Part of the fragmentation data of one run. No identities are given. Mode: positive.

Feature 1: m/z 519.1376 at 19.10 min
strong (>30%): 281.0206 503.1062
medium (5-30%): 298.9870 500.4944 501.7279
weak (<5%): 264.2804

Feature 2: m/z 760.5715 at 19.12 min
strong (>30%): 184.0730
medium (5-30%): 185.0766 186.0773
weak (<5%): 498.3777

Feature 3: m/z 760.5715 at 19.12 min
strong (>30%): 184.0118
medium (5-30%): 185.0160 186.0163 480.3615 482.5053 496.3836 498.4077 500.3745 742.6927
weak (<5%): 478.4512

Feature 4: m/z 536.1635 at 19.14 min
strong (>30%): 149.0446 281.0505 299.0612 415.0359
medium (5-30%): 147.0654 221.0841 223.0632 326.9652 341.0173 344.9759

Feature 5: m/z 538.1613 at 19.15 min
strong (>30%): 147.0653 149.0446 281.0504 282.0509 283.0477 299.0609 301.0582 417.0339
medium (5-30%): 328.9624 343.0146

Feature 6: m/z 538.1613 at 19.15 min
strong (>30%): 505.0986 521.1378
medium (5-30%): 281.0208 283.0243 520.2784

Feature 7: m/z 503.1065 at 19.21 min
strong (>30%): 147.0654 149.0445 281.0504 299.0610 326.9650 415.0358
medium (5-30%): 221.0839 341.0170 344.9756 359.0275

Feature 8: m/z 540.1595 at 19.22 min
strong (>30%): 149.0446 283.0476 284.0487 285.0448 301.0582 419.0318
medium (5-30%): 147.0653 151.0411 281.0501 282.0509

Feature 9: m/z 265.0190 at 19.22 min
strong (>30%): 265.0191
weak (<5%): 248.9881

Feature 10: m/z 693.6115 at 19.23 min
strong (>30%): 693.6132
medium (5-30%): 184.0731 352.2841 411.3573
weak (<5%): 116.0703 185.0766 353.2874 366.2999 370.2948 380.3157

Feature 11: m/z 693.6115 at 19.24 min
strong (>30%): 693.6179
medium (5-30%): 184.0233 352.2693 411.3645
weak (<5%): 353.2816 366.3073 370.3013 380.3228 634.6495 675.6780

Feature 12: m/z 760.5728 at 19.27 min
strong (>30%): 184.0730
medium (5-30%): 185.0766 186.0772

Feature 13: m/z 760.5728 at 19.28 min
strong (>30%): 184.0212 536.3813
medium (5-30%): 184.9732 185.9792 393.4175 496.4330 500.3525 518.3777 635.5922 742.7101

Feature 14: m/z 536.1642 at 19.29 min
strong (>30%): 281.0506 299.0612 415.0359
medium (5-30%): 147.0654 149.0447 221.0841 223.0633 326.9652 341.0174 344.9759

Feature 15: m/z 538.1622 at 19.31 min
strong (>30%): 147.0652 149.0445 281.0504 282.0507 283.0475 299.0607 301.0583 417.0340
medium (5-30%): 328.9624 343.0147

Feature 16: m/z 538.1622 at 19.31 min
strong (>30%): 505.0980 521.0570
medium (5-30%): 280.9699 282.9788
weak (<5%): 281.9983

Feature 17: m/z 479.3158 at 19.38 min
strong (>30%): 447.3812 461.4431
medium (5-30%): 408.5005 443.4626 460.4435 462.5082
weak (<5%): 423.3887 444.5110 465.4593

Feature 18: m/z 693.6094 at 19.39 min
strong (>30%): 693.6133
medium (5-30%): 116.0703 184.0732 350.2683 351.2717 352.2841 366.2999 380.3155
weak (<5%): 353.2874 409.3419

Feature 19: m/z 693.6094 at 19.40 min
strong (>30%): 350.3489 352.3638 366.3684 380.3839
medium (5-30%): 351.3647 353.3828 409.4396 411.4556 634.6439 676.7704

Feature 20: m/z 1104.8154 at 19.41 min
strong (>30%): 1104.9374
medium (5-30%): 1104.0187

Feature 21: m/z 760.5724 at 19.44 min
strong (>30%): 184.0729
medium (5-30%): 185.0765 186.0773 498.3781

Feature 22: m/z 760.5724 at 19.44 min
strong (>30%): 184.0283 498.4343
medium (5-30%): 185.0168 186.0246 480.3866 496.4118 500.4511 536.4037 742.7088

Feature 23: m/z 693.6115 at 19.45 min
strong (>30%): 693.6132
medium (5-30%): 184.0731 350.2682
weak (<5%): 116.0703 185.0766 352.2841 366.2998 368.2793 380.3154 409.3417

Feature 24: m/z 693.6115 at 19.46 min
strong (>30%): 350.2985
medium (5-30%): 184.0260 351.2612 352.3092 366.3344 380.3429 409.3725 538.4507 634.5638 675.7594

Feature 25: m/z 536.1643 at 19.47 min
strong (>30%): 149.0445 281.0504 299.0610 415.0358
medium (5-30%): 147.0653 221.0839 223.0631 326.9650 341.0170 344.9756

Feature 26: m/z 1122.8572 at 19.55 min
strong (>30%): 669.7088 687.6458 719.6836 751.6354 783.7394 1104.9308
medium (5-30%): 558.3216 637.6074 651.6736 701.7668

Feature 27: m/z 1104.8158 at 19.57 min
strong (>30%): 1104.1508 1104.9403

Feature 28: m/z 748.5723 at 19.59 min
strong (>30%): 184.0730
medium (5-30%): 185.0765 186.0773
weak (<5%): 706.6524

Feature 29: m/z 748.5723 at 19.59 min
strong (>30%): 184.0071 730.6976
medium (5-30%): 184.9911 186.0188 486.3917 498.4317 593.5333 688.7043 706.7523 729.7493

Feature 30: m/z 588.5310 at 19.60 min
strong (>30%): 552.5441 570.6088
medium (5-30%): 475.5257 534.5305 569.7696

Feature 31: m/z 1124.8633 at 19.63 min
strong (>30%): 688.7088 719.7117 720.9434 721.7718 752.8083 753.8500 785.7693 1106.8811
medium (5-30%): 751.9326 1092.9147

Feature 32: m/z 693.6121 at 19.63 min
strong (>30%): 693.6136
medium (5-30%): 116.0703 184.0732 350.2684 352.2843 380.3158 409.3422
weak (<5%): 185.0768 366.2998 439.3889

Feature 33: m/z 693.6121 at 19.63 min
strong (>30%): 183.9746 350.2485 380.3049 538.5364 675.6418
medium (5-30%): 352.2909 366.2791 409.3776 552.5355 674.6595

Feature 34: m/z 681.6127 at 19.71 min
strong (>30%): 338.2615
medium (5-30%): 339.2266 356.3145 366.2768 380.2901 397.3173 622.5458 662.7606 663.6992

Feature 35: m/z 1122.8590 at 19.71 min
strong (>30%): 558.5024 559.5507 661.4877 687.6880 719.7245 751.7543 783.7365 1104.9089
medium (5-30%): 643.5963 669.7134

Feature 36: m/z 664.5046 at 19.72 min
strong (>30%): 136.0615 664.5035
medium (5-30%): 137.0649

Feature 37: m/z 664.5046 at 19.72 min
strong (>30%): 136.0029 137.0011 646.6422
medium (5-30%): 366.3990 509.5183 591.5676 608.5026 628.7213 645.6987 647.3820

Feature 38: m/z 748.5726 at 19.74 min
strong (>30%): 184.0126 498.3964
medium (5-30%): 184.9699 185.9593 468.4775 480.3820 486.3974 586.5499 706.7568 730.6928

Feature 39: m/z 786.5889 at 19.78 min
strong (>30%): 183.9709
medium (5-30%): 184.9644 186.0035 750.7339 768.6494

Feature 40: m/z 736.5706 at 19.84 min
strong (>30%): 184.0730 276.2681 280.2627 538.4970
medium (5-30%): 259.2416 294.2787 376.3203 510.5027 526.4971 556.5083

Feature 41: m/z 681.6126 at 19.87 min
strong (>30%): 338.2587
medium (5-30%): 339.2504 356.2376 366.3086 380.3083 397.3302 663.6775
weak (<5%): 622.5566 662.7313

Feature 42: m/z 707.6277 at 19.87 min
strong (>30%): 366.2975
medium (5-30%): 184.0323 367.2951 384.3204 425.3833 648.4996
weak (<5%): 378.2697 689.6813

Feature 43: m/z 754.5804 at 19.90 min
strong (>30%): 184.0728
medium (5-30%): 104.1066 722.6638 736.6803
weak (<5%): 718.6770

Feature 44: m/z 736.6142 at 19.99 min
strong (>30%): 736.6064
medium (5-30%): 184.0729 276.2679 280.2626 454.3517 472.3620 482.3826 500.3934 538.4968
weak (<5%): 236.1486

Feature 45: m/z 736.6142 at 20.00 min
strong (>30%): 454.3785 472.4061 482.4311 500.4387 538.5404 556.5468
medium (5-30%): 473.3955 501.4363 558.5839 574.5324

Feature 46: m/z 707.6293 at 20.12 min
strong (>30%): 364.3096 366.3434 377.3606 395.3289 689.6667
medium (5-30%): 166.0163 184.0202 423.3948 425.4368 566.5750

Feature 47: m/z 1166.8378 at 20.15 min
strong (>30%): 643.4586 661.4559
medium (5-30%): 625.4700 675.4794 1148.9005
weak (<5%): 657.4628

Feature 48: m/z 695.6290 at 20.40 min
strong (>30%): 366.3117
medium (5-30%): 367.3070 384.3406 394.3544 425.3886 676.7205 677.6681
weak (<5%): 338.2700 636.6098

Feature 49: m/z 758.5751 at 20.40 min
strong (>30%): 206.0025
medium (5-30%): 184.0176 456.3112 530.4427 535.5276 589.5915 740.6927

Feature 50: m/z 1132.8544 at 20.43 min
strong (>30%): 609.4767 627.4555
medium (5-30%): 558.3997 591.4202 1001.9804 1115.0168

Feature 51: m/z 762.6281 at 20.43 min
strong (>30%): 480.4308 482.4593 498.4490 500.4490
medium (5-30%): 184.0297 499.5018 501.4260 720.8588 744.7070
weak (<5%): 591.5864

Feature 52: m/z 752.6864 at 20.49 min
strong (>30%): 735.6979
medium (5-30%): 425.4025 495.4406 717.7115 734.8054

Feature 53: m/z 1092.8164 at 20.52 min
strong (>30%): 1092.1572 1092.8953

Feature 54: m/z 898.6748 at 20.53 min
strong (>30%): 336.1352 354.1423
medium (5-30%): 880.6885
weak (<5%): 232.0726

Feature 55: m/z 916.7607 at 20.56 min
strong (>30%): 284.2945 800.7837
medium (5-30%): 266.2838 302.3042 623.1185 782.7702 806.6907 807.7130 818.8021 821.6861

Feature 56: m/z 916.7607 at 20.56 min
strong (>30%): 818.8745 836.9109
medium (5-30%): 755.5773 898.7411 899.6479

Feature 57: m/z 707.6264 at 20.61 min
strong (>30%): 366.3105
medium (5-30%): 184.0172 352.3214 367.2967 425.4010 552.5618 688.7120 689.6582
weak (<5%): 384.3670 648.6337

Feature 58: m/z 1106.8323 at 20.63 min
strong (>30%): 1106.8326
medium (5-30%): 1105.8351
weak (<5%): 1106.1270 1106.2336 1106.3423 1106.4517 1107.2356

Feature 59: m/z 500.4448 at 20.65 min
strong (>30%): 482.4519
medium (5-30%): 163.1478 191.1040 447.4679 455.4521 464.4599 465.4394 483.4542
weak (<5%): 231.2037 290.3218

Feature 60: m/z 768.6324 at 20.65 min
strong (>30%): 500.3940 768.6362
medium (5-30%): 184.0731 504.3890 736.6074
weak (<5%): 236.1489 454.3522 482.3839 487.3738 501.3966

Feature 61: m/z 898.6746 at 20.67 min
strong (>30%): 336.1505 354.1956
medium (5-30%): 232.0857 607.4005 880.7455

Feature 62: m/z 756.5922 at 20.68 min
strong (>30%): 184.0730
medium (5-30%): 104.1066
weak (<5%): 488.3940

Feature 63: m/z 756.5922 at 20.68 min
strong (>30%): 184.0139 738.6793
medium (5-30%): 474.3261 488.5339 504.4213 518.3934 601.5353 615.5685 724.6833 737.7836

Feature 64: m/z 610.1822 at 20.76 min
strong (>30%): 221.0840 355.0693
medium (5-30%): 147.0654 149.0446 266.9986 281.0505 285.0089 299.0611 400.9839 415.0359

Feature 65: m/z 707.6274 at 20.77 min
strong (>30%): 366.3186
medium (5-30%): 184.0495 367.3015 425.3973 689.6807
weak (<5%): 338.2658 384.3009

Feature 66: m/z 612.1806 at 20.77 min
strong (>30%): 221.0840 355.0694 356.0699 357.0671
medium (5-30%): 149.0446 223.0804 266.9985 281.0504 283.0478 402.9819

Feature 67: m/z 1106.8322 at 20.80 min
strong (>30%): 1106.0389 1106.9070

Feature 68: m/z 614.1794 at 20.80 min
strong (>30%): 221.0838 223.0803 283.0476 357.0670 358.0671 359.0646
medium (5-30%): 268.9956 287.0059 355.0692 356.0702

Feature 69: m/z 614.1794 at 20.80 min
strong (>30%): 357.0797 358.0681 359.0526
medium (5-30%): 355.0908 356.1016 373.1369 581.1702 597.0451
weak (<5%): 283.0435 375.1090

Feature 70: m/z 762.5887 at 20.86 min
strong (>30%): 183.9962
medium (5-30%): 184.9898 186.0555 498.3933 500.4626
weak (<5%): 744.6738

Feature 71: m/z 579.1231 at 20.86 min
strong (>30%): 220.9560 355.1943 357.2018 416.9932 560.5205 561.4017
medium (5-30%): 223.0009 283.0659 356.0603 491.0831

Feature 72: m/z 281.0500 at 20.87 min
strong (>30%): 239.0937 263.1407
medium (5-30%): 139.1428 185.1347 245.2182 249.2162 252.0595 253.3013 265.0250 266.9634

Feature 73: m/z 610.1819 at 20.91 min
strong (>30%): 221.0841 355.0693
medium (5-30%): 147.0654 149.0447 266.9987 281.0505 285.0090 299.0612 400.9839 415.0359

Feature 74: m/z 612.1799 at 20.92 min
strong (>30%): 221.0840 355.0694 356.0700 357.0671
medium (5-30%): 149.0446 223.0806 266.9986 281.0503 283.0476 402.9820

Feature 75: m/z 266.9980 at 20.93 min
strong (>30%): 266.9987
medium (5-30%): 250.9673

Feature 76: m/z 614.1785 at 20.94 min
strong (>30%): 357.0672 358.0675 359.0650
medium (5-30%): 149.0444 221.0841 223.0806 268.9958 283.0474 355.0691 356.0701

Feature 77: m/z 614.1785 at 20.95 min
strong (>30%): 357.0650 358.0854 359.0769
medium (5-30%): 282.9922 355.0505 356.1077 581.1266 597.2004
weak (<5%): 373.0822 375.1458

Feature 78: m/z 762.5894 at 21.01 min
strong (>30%): 184.0468
medium (5-30%): 185.0143 186.0339
weak (<5%): 744.8415

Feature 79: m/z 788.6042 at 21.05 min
strong (>30%): 184.0486
medium (5-30%): 185.0427 186.0999
weak (<5%): 770.8978

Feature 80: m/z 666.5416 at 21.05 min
strong (>30%): 593.5320 648.6331
medium (5-30%): 351.2948 352.2738 369.2987 592.8719 630.6276 647.6814
weak (<5%): 269.1951

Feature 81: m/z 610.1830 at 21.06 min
strong (>30%): 221.0839 355.0692
medium (5-30%): 147.0654 149.0446 266.9985 281.0504 285.0089 299.0611 400.9839 415.0358

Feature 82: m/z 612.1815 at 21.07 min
strong (>30%): 221.0838 355.0692 356.0699 357.0668
medium (5-30%): 149.0446 223.0801 266.9983 281.0505 283.0475 402.9812

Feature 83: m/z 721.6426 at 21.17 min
strong (>30%): 380.4468
medium (5-30%): 381.4188 398.4407
weak (<5%): 440.5274 662.7330

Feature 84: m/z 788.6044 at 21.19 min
strong (>30%): 184.0142
medium (5-30%): 184.9929 185.9996 770.7928
weak (<5%): 564.5078

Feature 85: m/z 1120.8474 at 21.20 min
strong (>30%): 1120.8452
weak (<5%): 143.0700

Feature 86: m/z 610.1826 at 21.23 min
strong (>30%): 221.0839 355.0692
medium (5-30%): 147.0653 149.0445 266.9984 281.0504 285.0088 299.0609 400.9839 415.0354

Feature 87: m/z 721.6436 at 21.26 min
strong (>30%): 380.3774
medium (5-30%): 381.3531 398.3600 439.4449 440.4760 662.6118

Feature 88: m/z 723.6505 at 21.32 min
strong (>30%): 381.3184 723.6502
medium (5-30%): 116.0702 380.3153 382.3213 439.3885 440.3922
weak (<5%): 265.2523 399.3290 441.3945

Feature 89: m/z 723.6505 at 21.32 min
strong (>30%): 380.4279 381.3859
medium (5-30%): 382.3337 398.3700 399.4092 439.5057 440.4869 663.7607
weak (<5%): 441.4542

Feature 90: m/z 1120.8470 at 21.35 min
strong (>30%): 1120.1997 1120.9574

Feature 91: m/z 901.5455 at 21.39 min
strong (>30%): 605.2778 623.2492 883.5157
medium (5-30%): 873.6724 884.6280

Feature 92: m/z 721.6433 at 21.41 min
strong (>30%): 380.3107
medium (5-30%): 381.3065 398.2865 439.3828 440.3851
weak (<5%): 366.3021 378.3424 662.6269

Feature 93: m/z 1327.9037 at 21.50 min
strong (>30%): 496.3801 552.3615 608.4496 663.4910 664.5846 665.5061
medium (5-30%): 495.2751 551.3571 553.3248 607.4691

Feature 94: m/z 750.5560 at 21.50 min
strong (>30%): 184.0729 488.3943 498.3778 500.3916 551.3201
medium (5-30%): 185.0773 236.1485 486.3790 495.2252 607.3907

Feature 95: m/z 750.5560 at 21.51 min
strong (>30%): 498.4324 663.5010 732.8183
medium (5-30%): 468.4288 470.5382 480.5117 486.4589 488.5628 494.5284 500.5060

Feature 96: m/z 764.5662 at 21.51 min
strong (>30%): 183.9528
medium (5-30%): 185.0743 185.9833 500.4966 609.7607 746.6617

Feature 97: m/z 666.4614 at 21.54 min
strong (>30%): 496.2700 497.2716 498.2742 553.3342 554.3370 610.3988
medium (5-30%): 278.2473 441.2087 442.2126 648.5927

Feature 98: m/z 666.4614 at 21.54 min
strong (>30%): 609.5623 610.4244
medium (5-30%): 553.3560 554.3867 608.6041 648.6249
weak (<5%): 611.0618

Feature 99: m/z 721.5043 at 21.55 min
strong (>30%): 184.0728 380.3153 495.2367
medium (5-30%): 116.0699 185.0755 439.1791 439.3897 551.2939 552.3201 566.5245

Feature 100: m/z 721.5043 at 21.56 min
strong (>30%): 380.2802 566.6230
medium (5-30%): 184.0472 381.4470 398.2770 439.4368 565.6482 703.0319 703.8122
weak (<5%): 653.4445

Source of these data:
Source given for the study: soil microbial community
MS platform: LTQ Orbitrap Velos Pro
Method: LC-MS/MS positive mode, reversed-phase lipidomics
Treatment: dry soil, no rewetting
Material: arid grassland soil
Time: 0 min after wet-up
Title: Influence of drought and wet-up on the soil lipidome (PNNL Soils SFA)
